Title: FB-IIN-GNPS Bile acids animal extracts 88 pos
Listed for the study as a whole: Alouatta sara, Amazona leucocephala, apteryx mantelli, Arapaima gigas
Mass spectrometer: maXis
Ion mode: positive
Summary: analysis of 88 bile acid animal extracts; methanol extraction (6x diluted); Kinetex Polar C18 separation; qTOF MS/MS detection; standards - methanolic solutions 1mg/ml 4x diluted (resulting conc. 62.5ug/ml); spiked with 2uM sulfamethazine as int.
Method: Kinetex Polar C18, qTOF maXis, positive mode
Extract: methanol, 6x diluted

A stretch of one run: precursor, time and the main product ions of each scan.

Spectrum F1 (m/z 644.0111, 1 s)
TALL (40-100%): 644.0101
MEDIUM (10-40%): 602.0260
SHORT (0-10%): 582.0121; 604.0215; 603.0480; 622.0066; 310.0316; 538.0049; 359.2268

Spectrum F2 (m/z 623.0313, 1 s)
TALL (40-100%): 623.0315; 540.0057
MEDIUM (10-40%): 477.9889; 558.0150; 475.9931; 455.9865; 393.9715; 415.9719; 413.9754; 541.0096; 331.9539
SHORT (0-10%): 351.9582; 457.9821; 289.9450; 478.9844; 559.0195; 333.9476; 395.9667

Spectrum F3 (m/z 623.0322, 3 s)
TALL (40-100%): 623.0326; 540.0065
MEDIUM (10-40%): 477.9901; 558.0170; 475.9936; 393.9707; 455.9880; 413.9776; 541.0103; 415.9731; 331.9551
SHORT (0-10%): 351.9607; 289.9431; 457.9815; 353.9549; 373.9655; 269.9369; 559.0192

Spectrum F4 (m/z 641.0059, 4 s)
TALL (40-100%): 602.0262
MEDIUM (10-40%): 603.0244; 519.9946; 540.0067; 300.9928; 341.9518

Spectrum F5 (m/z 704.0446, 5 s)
TALL (40-100%): 644.0145
MEDIUM (10-40%): 645.0166; 602.0290
SHORT (0-10%): 646.0021; 199.9659; 603.0272; 518.0022; 639.9692

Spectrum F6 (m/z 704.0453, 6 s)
TALL (40-100%): 644.0125
MEDIUM (10-40%): 602.0172; 645.0223
SHORT (0-10%): 582.0123; 677.9825; 685.9782; 562.0197; 660.9805; 538.0072

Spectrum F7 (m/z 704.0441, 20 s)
TALL (40-100%): 644.0079
MEDIUM (10-40%): 602.0264
SHORT (0-10%): 645.0147; 498.7812; 622.0276; 685.9929

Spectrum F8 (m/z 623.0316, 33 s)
TALL (40-100%): 623.0323; 540.0068
MEDIUM (10-40%): 477.9898; 558.0164; 475.9931; 393.9710; 455.9883; 415.9733; 331.9529; 413.9766; 541.0103
SHORT (0-10%): 351.9609; 289.9443; 457.9832; 287.9488; 290.9276; 353.9559; 291.9400

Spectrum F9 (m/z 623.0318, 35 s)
TALL (40-100%): 623.0317; 540.0065
MEDIUM (10-40%): 477.9898; 558.0171; 475.9924; 393.9697; 455.9891; 331.9532; 413.9767; 415.9734; 541.0100
SHORT (0-10%): 351.9600; 289.9441; 457.9834; 478.9881; 269.9367; 353.9537; 373.9658

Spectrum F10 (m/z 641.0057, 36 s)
TALL (40-100%): 602.0205
MEDIUM (10-40%): 582.0188
SHORT (0-10%): 556.9144; 435.9816; 450.4908

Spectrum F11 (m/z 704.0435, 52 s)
TALL (40-100%): 644.0103
MEDIUM (10-40%): 645.0109; 602.0186
SHORT (0-10%): 518.0037; 685.9781; 433.9276; 637.9601; 686.9752

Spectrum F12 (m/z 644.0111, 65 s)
TALL (40-100%): 644.0098
MEDIUM (10-40%): 602.0190
SHORT (0-10%): 518.0021; 582.0085; 449.8472; 264.9200; 383.8796; 521.9945; 461.1773

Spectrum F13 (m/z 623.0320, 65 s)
TALL (40-100%): 623.0322; 540.0063
MEDIUM (10-40%): 477.9892; 558.0160; 393.9695; 475.9950; 455.9865; 415.9726; 413.9759; 541.0084; 331.9536
SHORT (0-10%): 351.9600; 289.9426; 478.9881; 457.9829; 353.9561; 395.9693; 287.9468

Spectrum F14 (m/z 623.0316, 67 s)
TALL (40-100%): 623.0323; 540.0058
MEDIUM (10-40%): 477.9899; 558.0164; 475.9937; 393.9703; 455.9872; 415.9710; 413.9777; 541.0106; 331.9548
SHORT (0-10%): 351.9601; 457.9808; 289.9438; 333.9489; 395.9673; 291.9379; 353.9587

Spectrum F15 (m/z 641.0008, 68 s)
TALL (40-100%): 602.0276
MEDIUM (10-40%): 603.0237; 538.0176
SHORT (0-10%): 540.0018

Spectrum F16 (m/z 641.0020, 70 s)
TALL (40-100%): 602.0238
MEDIUM (10-40%): 640.9944; 540.0143; 603.0208; 455.9866; 622.0340; 538.0120; 518.0079
SHORT (0-10%): 212.9311

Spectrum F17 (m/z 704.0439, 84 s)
TALL (40-100%): 644.0167
MEDIUM (10-40%): 645.0073; 602.0228
SHORT (0-10%): 455.9771; 541.9890; 667.9751; 640.9791

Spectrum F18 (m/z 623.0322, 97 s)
TALL (40-100%): 623.0322; 540.0058
MEDIUM (10-40%): 477.9909; 558.0154; 475.9939; 393.9696; 455.9875; 413.9770; 541.0091; 331.9539; 415.9715
SHORT (0-10%): 351.9584; 457.9840; 289.9438; 291.9389; 353.9547; 287.9474; 373.9632

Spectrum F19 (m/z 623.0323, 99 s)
TALL (40-100%): 623.0317; 540.0055
MEDIUM (10-40%): 477.9890; 558.0163; 475.9934; 393.9698; 455.9869; 413.9756; 415.9700; 541.0084; 331.9542
SHORT (0-10%): 351.9593; 289.9436; 457.9835; 333.9499; 478.9873; 373.9655; 395.9666

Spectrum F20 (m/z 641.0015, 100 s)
TALL (40-100%): 602.0218
MEDIUM (10-40%): 603.0295; 641.0049; 540.0080; 562.0121; 575.1494
SHORT (0-10%): 518.0085

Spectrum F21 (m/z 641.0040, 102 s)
TALL (40-100%): 602.0203
MEDIUM (10-40%): 640.9985; 603.0295; 638.0026; 435.9771

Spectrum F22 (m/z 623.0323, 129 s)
TALL (40-100%): 623.0315; 540.0059
MEDIUM (10-40%): 477.9896; 558.0164; 475.9931; 393.9697; 455.9866; 415.9717; 413.9763; 541.0071
SHORT (0-10%): 331.9544; 351.9589; 289.9445; 457.9807; 373.9649; 478.9889; 269.9370; 291.9360

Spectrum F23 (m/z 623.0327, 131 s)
TALL (40-100%): 623.0309; 540.0059
MEDIUM (10-40%): 477.9883; 558.0164; 475.9938; 393.9703; 455.9878; 415.9704; 413.9768; 331.9531
SHORT (0-10%): 541.0082; 351.9615; 289.9412; 457.9829; 353.9584

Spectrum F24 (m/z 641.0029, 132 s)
TALL (40-100%): 602.0255
MEDIUM (10-40%): 603.0244
SHORT (0-10%): 363.0205; 623.0394; 333.0015; 291.0738

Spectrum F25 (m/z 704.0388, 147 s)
TALL (40-100%): 644.0132
MEDIUM (10-40%): 602.0231; 645.0190
SHORT (0-10%): 637.9750; 555.9562; 443.8849; 469.7892

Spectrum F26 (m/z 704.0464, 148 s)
TALL (40-100%): 644.0130
MEDIUM (10-40%): 602.0262; 645.0137
SHORT (0-10%): 685.9791; 355.0739

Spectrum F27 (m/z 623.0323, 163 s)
TALL (40-100%): 623.0321; 540.0060
MEDIUM (10-40%): 477.9907; 558.0164; 393.9724; 475.9937; 455.9879; 415.9738; 413.9771; 331.9529; 541.0092
SHORT (0-10%): 351.9612; 289.9418; 457.9831; 395.9677; 373.9642; 287.9489; 353.9576

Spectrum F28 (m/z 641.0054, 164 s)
TALL (40-100%): 602.0226
MEDIUM (10-40%): 641.0008; 455.9868; 539.9983; 622.0405; 288.8974

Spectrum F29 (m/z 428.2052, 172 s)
TALL (40-100%): 184.0735
MEDIUM (10-40%): 104.1080; 125.0006
SHORT (0-10%): 143.0107; 125.0938; 245.1433; 239.0720; 262.9219; 252.0631; 375.8272

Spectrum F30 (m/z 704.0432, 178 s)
TALL (40-100%): 644.0081
MEDIUM (10-40%): 645.0183
SHORT (0-10%): 602.0234; 646.0209; 517.5008; 637.9647; 461.0055; 511.0690; 604.0347

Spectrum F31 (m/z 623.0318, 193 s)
TALL (40-100%): 623.0315; 540.0060
MEDIUM (10-40%): 477.9901; 558.0169; 475.9932; 393.9708; 455.9879; 415.9713; 541.0092; 413.9771
SHORT (0-10%): 331.9554; 351.9584; 457.9840; 289.9421; 395.9699; 353.9557; 329.9583; 559.0198

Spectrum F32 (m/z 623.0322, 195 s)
TALL (40-100%): 623.0328; 540.0065
MEDIUM (10-40%): 477.9897; 558.0181; 475.9936; 393.9702; 455.9879; 415.9729; 413.9765; 541.0078
SHORT (0-10%): 331.9537; 351.9606; 289.9446; 457.9843; 478.9893; 559.0220; 395.9658; 353.9556

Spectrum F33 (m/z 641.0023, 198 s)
TALL (40-100%): 602.0226
MEDIUM (10-40%): 603.0225; 582.0131
SHORT (0-10%): 181.1298; 453.9826

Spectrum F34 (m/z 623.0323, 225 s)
TALL (40-100%): 540.0061; 623.0327
MEDIUM (10-40%): 477.9894; 558.0173; 475.9939; 393.9698; 455.9885; 413.9766; 415.9719; 331.9538
SHORT (0-10%): 541.0109; 351.9606; 457.9845; 289.9440; 287.9480; 478.9869; 353.9551; 309.9499

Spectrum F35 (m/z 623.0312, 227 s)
TALL (40-100%): 623.0320; 540.0057
MEDIUM (10-40%): 477.9897; 558.0178; 475.9958; 455.9883; 393.9703; 415.9715; 413.9764; 541.0091
SHORT (0-10%): 331.9545; 351.9600; 457.9852; 289.9434; 353.9554; 559.0236; 287.9490; 333.9480

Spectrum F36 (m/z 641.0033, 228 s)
TALL (40-100%): 602.0222
MEDIUM (10-40%): 582.0186; 603.0344; 184.0751; 604.9944; 455.9928; 352.9536; 598.0073; 338.9410; 271.0686

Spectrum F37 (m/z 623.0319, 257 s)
TALL (40-100%): 623.0322; 540.0068
MEDIUM (10-40%): 477.9898; 558.0169; 455.9868; 475.9937; 393.9705; 415.9726; 413.9760; 541.0093
SHORT (0-10%): 331.9534; 351.9611; 457.9821; 289.9430; 373.9639; 478.9856; 353.9565; 269.9366

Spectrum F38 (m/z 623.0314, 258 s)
TALL (40-100%): 540.0057; 623.0311
MEDIUM (10-40%): 477.9890; 558.0176; 475.9933; 393.9701; 455.9884; 415.9712; 413.9774; 541.0071; 331.9537
SHORT (0-10%): 351.9607; 457.9854; 289.9439; 353.9556; 287.9491; 290.9277; 478.9867

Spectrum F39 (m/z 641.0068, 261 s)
TALL (40-100%): 602.0201; 530.2535; 641.0037; 603.2349
MEDIUM (10-40%): 603.0280; 582.0145; 518.0018; 562.0030; 574.2273; 588.2347

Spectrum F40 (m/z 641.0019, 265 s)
TALL (40-100%): 602.0219
MEDIUM (10-40%): 641.0040; 184.0770; 543.2482; 598.9904; 209.0761; 483.0653; 571.9824; 622.8128

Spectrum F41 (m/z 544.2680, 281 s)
TALL (40-100%): 544.2679
SHORT (0-10%): 379.3047; 518.2330; 390.0753; 182.0565; 439.8728; 149.1324; 181.0370; 538.2571

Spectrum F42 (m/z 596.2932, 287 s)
TALL (40-100%): 596.2919
MEDIUM (10-40%): 578.2802
SHORT (0-10%): 579.2850; 560.2768; 148.0016; 558.2371; 576.2417; 526.3001; 543.2810; 594.2499; 559.2383; 184.0775; 544.3147; 561.2720; 542.2614; 580.3206; 558.0242; 527.3004

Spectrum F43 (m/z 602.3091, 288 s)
TALL (40-100%): 602.3105
MEDIUM (10-40%): 596.2950
SHORT (0-10%): 600.2900; 597.3006; 558.2329; 599.2867; 504.3061; 595.2556; 576.2602; 184.0745; 578.2874; 556.2299; 542.2589; 148.0039; 250.1167; 566.2917

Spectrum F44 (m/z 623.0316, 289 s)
TALL (40-100%): 540.0064; 623.0322; 477.9893
MEDIUM (10-40%): 558.0156; 475.9933; 393.9705; 455.9871; 413.9763; 415.9729; 331.9538; 541.0098
SHORT (0-10%): 351.9610; 289.9438; 457.9819; 395.9677; 559.0204; 478.9874; 290.9267

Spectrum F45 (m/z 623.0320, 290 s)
TALL (40-100%): 623.0319; 540.0061
MEDIUM (10-40%): 477.9894; 558.0162; 475.9941; 455.9864; 393.9702; 415.9740; 331.9534; 413.9776; 541.0099
SHORT (0-10%): 351.9602; 289.9430; 457.9828; 353.9558; 290.9262; 395.9654; 269.9360

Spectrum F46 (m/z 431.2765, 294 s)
TALL (40-100%): 431.2758
SHORT (0-10%): 229.1561; 247.1582; 335.8456; 228.9561; 246.1933

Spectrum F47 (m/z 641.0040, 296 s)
TALL (40-100%): 602.0246
MEDIUM (10-40%): 184.0725; 258.0455; 262.1138

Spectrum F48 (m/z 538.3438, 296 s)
TALL (40-100%): 184.0737
MEDIUM (10-40%): 104.1079; 185.0775
SHORT (0-10%): 520.3445; 521.3483; 457.3297; 97.1059; 384.2104; 522.3323; 523.3237; 147.1126; 395.2973; 424.4666; 504.3272; 250.1089; 199.0344; 113.9654; 207.1768

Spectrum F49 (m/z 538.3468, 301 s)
TALL (40-100%): 184.0732
MEDIUM (10-40%): 104.1093; 520.3372; 397.3115
SHORT (0-10%): 185.0786; 337.2579; 265.1902; 504.3142; 414.3012; 105.0724; 147.1181; 457.3372; 522.3303; 161.1344; 396.8238

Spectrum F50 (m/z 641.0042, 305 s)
TALL (40-100%): 602.0261
MEDIUM (10-40%): 184.0699; 473.2489; 540.0162; 640.9988; 399.0080; 455.9826; 603.0222; 132.9827; 483.2471

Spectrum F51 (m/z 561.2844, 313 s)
TALL (40-100%): 561.2869; 142.9379
SHORT (0-10%): 148.0036; 144.9349; 184.0725; 528.3256; 526.3028; 177.1615; 132.0969; 441.3242; 380.3111; 213.1684; 228.1904; 163.1446; 256.1996

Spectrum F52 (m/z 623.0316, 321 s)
TALL (40-100%): 623.0315; 540.0064
MEDIUM (10-40%): 477.9895; 558.0171; 393.9707; 475.9937; 455.9880; 415.9719; 413.9758; 541.0077
SHORT (0-10%): 331.9533; 351.9582; 457.9827; 289.9450; 373.9665; 353.9559; 559.0215

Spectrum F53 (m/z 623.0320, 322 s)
TALL (40-100%): 623.0321; 540.0057
MEDIUM (10-40%): 477.9885; 558.0175; 393.9699; 475.9929; 455.9863; 413.9770; 415.9734; 541.0087; 331.9536
SHORT (0-10%): 351.9598; 289.9434; 457.9813; 269.9360; 353.9539; 559.0211; 287.9476

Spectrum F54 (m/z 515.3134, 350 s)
TALL (40-100%): 459.2484
MEDIUM (10-40%): 104.1077; 146.9815; 313.2748; 460.2527
SHORT (0-10%): 140.0699; 184.0711; 478.3289; 176.9956; 240.1028

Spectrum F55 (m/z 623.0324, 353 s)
TALL (40-100%): 540.0067; 623.0320; 477.9899
MEDIUM (10-40%): 558.0161; 475.9939; 393.9709; 455.9861; 413.9779; 415.9739; 541.0074; 331.9532
SHORT (0-10%): 351.9612; 289.9453; 457.9814; 287.9471; 291.9388; 353.9556; 329.9591

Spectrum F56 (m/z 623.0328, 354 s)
TALL (40-100%): 540.0065; 623.0328
MEDIUM (10-40%): 477.9893; 558.0169; 475.9933; 393.9699; 455.9878; 415.9732; 413.9779; 541.0095; 331.9552
SHORT (0-10%): 351.9583; 478.9912; 289.9430; 395.9661; 457.9865; 373.9667; 329.9589

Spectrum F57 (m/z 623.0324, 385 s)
TALL (40-100%): 623.0317; 540.0057
MEDIUM (10-40%): 477.9888; 558.0151; 475.9926; 393.9702; 455.9889; 415.9719; 413.9746; 541.0087; 331.9549; 351.9600
SHORT (0-10%): 184.0737; 289.9435; 287.9476; 290.9271; 559.0178; 353.9575

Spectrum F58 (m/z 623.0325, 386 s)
TALL (40-100%): 540.0062; 623.0321
MEDIUM (10-40%): 477.9895; 558.0177; 393.9707; 475.9942; 455.9864; 415.9740; 413.9763; 541.0085
SHORT (0-10%): 331.9534; 351.9603; 184.0728; 289.9415; 287.9502; 457.9870; 373.9634; 329.9595

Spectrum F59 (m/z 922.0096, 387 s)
TALL (40-100%): 922.0091
MEDIUM (10-40%): 184.0717
SHORT (0-10%): 789.9882; 678.0048; 854.9583; 359.8713; 573.3697; 641.4978; 329.0038; 565.9705

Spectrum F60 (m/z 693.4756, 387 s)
TALL (40-100%): 693.4736; 184.0730
SHORT (0-10%): 185.0782; 133.0860; 177.1054; 505.3126; 223.0889

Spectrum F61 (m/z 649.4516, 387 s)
TALL (40-100%): 649.4504
MEDIUM (10-40%): 184.0727
SHORT (0-10%): 124.9995; 133.0860; 177.1081; 185.0783; 481.2654; 411.1957; 319.1686; 236.1495; 155.0159

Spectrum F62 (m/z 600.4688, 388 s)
TALL (40-100%): 133.0871; 415.2528; 177.1108
MEDIUM (10-40%): 184.0731; 221.1341; 178.1173
SHORT (0-10%): 371.2250; 600.4755; 175.0995; 239.1552; 177.0093; 416.2566; 327.2019; 241.1919; 430.0169; 309.1917; 118.0970; 389.7939

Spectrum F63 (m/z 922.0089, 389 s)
TALL (40-100%): 922.0075
MEDIUM (10-40%): 184.0748
SHORT (0-10%): 789.9938; 677.9678; 212.1442; 141.9588; 192.9988; 321.9257; 209.1105; 875.0424

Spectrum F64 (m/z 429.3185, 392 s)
TALL (40-100%): 429.3183
MEDIUM (10-40%): 311.2967
SHORT (0-10%): 184.0766; 312.2965; 116.0046; 145.1032; 324.3221; 197.0198; 99.0822; 206.9644; 427.3171

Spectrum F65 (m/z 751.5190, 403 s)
TALL (40-100%): 751.5173; 184.0732
SHORT (0-10%): 185.0775; 177.1091; 134.0911; 104.1097; 186.0798; 258.1033; 550.3415; 178.1102; 643.4232; 164.9376

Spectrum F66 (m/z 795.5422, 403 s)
TALL (40-100%): 184.0731; 795.5436
MEDIUM (10-40%): 615.4917; 737.4729; 739.4844
SHORT (0-10%): 613.4818; 146.9812; 185.0800; 602.0203; 614.4816; 124.9975; 307.0201; 177.1075; 164.9911; 186.0893; 353.1925; 320.9532; 729.9426

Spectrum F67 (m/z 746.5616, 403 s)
TALL (40-100%): 184.0733
MEDIUM (10-40%): 133.0865; 177.1150
SHORT (0-10%): 185.0789; 547.3376; 125.0049; 548.3391; 134.0901; 265.1629; 183.0548; 478.3366; 131.0718; 224.1551; 239.0673; 427.2135; 600.9860; 228.1073

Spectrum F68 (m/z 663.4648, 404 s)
TALL (40-100%): 663.4649
MEDIUM (10-40%): 184.0733
SHORT (0-10%): 185.0754; 125.0020; 104.1065

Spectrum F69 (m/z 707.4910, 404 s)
TALL (40-100%): 707.4902; 184.0735
SHORT (0-10%): 185.0771; 186.0787; 125.0026

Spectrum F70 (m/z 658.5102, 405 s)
TALL (40-100%): 133.0863; 184.0759; 177.1098; 459.2828
MEDIUM (10-40%): 98.9876; 265.1623
SHORT (0-10%): 283.1768; 134.0890; 658.5076; 460.2806; 415.2585; 461.2813; 221.1427; 239.1503; 175.0986; 478.3300; 135.0931; 371.2259

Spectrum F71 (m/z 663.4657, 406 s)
TALL (40-100%): 663.4664; 184.0734
SHORT (0-10%): 185.0729; 124.9979; 532.2701; 144.9852; 477.3048; 609.3304; 104.1026; 356.3471; 302.0144

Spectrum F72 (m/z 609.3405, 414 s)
TALL (40-100%): 609.3382
MEDIUM (10-40%): 184.0728
SHORT (0-10%): 179.1342; 607.3152; 311.2898; 109.1063

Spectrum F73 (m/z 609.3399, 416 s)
TALL (40-100%): 609.3405
MEDIUM (10-40%): 184.0730
SHORT (0-10%): 607.3235; 187.1142; 217.1903; 359.0702; 373.0815

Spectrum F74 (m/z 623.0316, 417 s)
TALL (40-100%): 540.0059; 623.0308
MEDIUM (10-40%): 477.9890; 558.0182; 475.9938; 393.9701; 455.9871; 415.9712; 413.9758; 541.0083; 331.9540
SHORT (0-10%): 351.9615; 289.9434; 457.9844; 478.9868; 269.9364; 373.9627; 333.9470
